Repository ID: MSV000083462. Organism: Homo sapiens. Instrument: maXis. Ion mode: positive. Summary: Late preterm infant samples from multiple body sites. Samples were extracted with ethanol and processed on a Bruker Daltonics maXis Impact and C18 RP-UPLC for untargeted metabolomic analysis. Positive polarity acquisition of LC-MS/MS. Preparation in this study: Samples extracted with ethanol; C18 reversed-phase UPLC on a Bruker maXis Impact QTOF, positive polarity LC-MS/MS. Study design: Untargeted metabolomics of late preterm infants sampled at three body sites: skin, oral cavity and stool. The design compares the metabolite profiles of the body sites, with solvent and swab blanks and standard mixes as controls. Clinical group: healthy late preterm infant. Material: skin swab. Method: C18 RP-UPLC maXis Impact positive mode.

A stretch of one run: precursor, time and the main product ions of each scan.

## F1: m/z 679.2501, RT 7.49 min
strong (>30%): 365.136 337.105
medium (5-30%): 366.140 338.107
weak (<5%): 677.425 367.138

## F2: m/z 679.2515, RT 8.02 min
strong (>30%): 365.135 337.105
medium (5-30%): 366.140 338.109
weak (<5%): 677.479 367.144 339.113

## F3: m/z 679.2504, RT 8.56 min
strong (>30%): 365.135 337.105
medium (5-30%): 366.139 338.109
weak (<5%): 677.415 367.138

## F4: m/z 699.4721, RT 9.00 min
strong (>30%): 699.475
medium (5-30%): 337.107 175.136 117.091 99.081

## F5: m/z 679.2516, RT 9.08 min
strong (>30%): 365.136 337.106
medium (5-30%): 645.633 381.382 366.142 338.106
weak (<5%): 367.141 243.095

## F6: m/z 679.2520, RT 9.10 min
strong (>30%): 365.136 337.105
medium (5-30%): 646.638 645.629 382.388 381.383 366.140 338.107
weak (<5%): 677.405 367.142

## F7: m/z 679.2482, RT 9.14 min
strong (>30%): 365.136 337.105
medium (5-30%): 646.633 645.629 381.382 366.139 338.110
weak (<5%): 677.410 382.387 364.361

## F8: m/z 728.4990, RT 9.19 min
strong (>30%): 728.498 726.499 726.163 725.828 725.494
medium (5-30%): 726.832 726.086 337.113 117.090
weak (<5%): 175.127

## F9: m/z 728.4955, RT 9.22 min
strong (>30%): 728.496 726.498 726.163 725.829 725.497
medium (5-30%): 726.835 337.105
weak (<5%): 725.730 447.295

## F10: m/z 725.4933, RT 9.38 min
strong (>30%): 725.495
medium (5-30%): 447.294 409.282 337.108 322.209 186.124 175.134 117.091 115.079
weak (<5%): 525.359

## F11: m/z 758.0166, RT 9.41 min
strong (>30%): 758.020
medium (5-30%): 756.509 337.104
weak (<5%): 184.072

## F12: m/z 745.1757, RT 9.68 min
strong (>30%): 745.179
weak (<5%): 496.828

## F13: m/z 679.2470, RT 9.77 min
strong (>30%): 365.136 337.103
medium (5-30%): 677.402 366.136 338.108
weak (<5%): 367.140

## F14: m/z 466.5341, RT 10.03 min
strong (>30%): 466.535
weak (<5%): 270.312

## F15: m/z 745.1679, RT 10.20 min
strong (>30%): 745.176
medium (5-30%): 467.314 438.291 232.114 157.123 157.109 117.091
weak (<5%): 175.134 115.076

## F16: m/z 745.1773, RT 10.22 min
strong (>30%): 745.178
medium (5-30%): 232.111 137.106 117.091
weak (<5%): 505.330 409.264 233.178

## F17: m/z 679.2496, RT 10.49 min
strong (>30%): 365.136 337.106
medium (5-30%): 677.405 366.142 338.107 288.880
weak (<5%): 290.877 286.885 270.867

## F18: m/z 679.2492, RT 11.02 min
strong (>30%): 365.137 337.106
medium (5-30%): 677.421 366.145 339.110 338.112 337.064 288.879
weak (<5%): 290.880

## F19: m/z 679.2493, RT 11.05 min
strong (>30%): 365.136 337.106
medium (5-30%): 677.410 366.137 338.109 288.881 272.864
weak (<5%): 337.048 270.870

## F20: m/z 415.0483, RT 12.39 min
strong (>30%): 283.026 149.059 105.034
medium (5-30%): 265.016 239.001 212.985 195.011 150.984 150.064
weak (<5%): 284.029
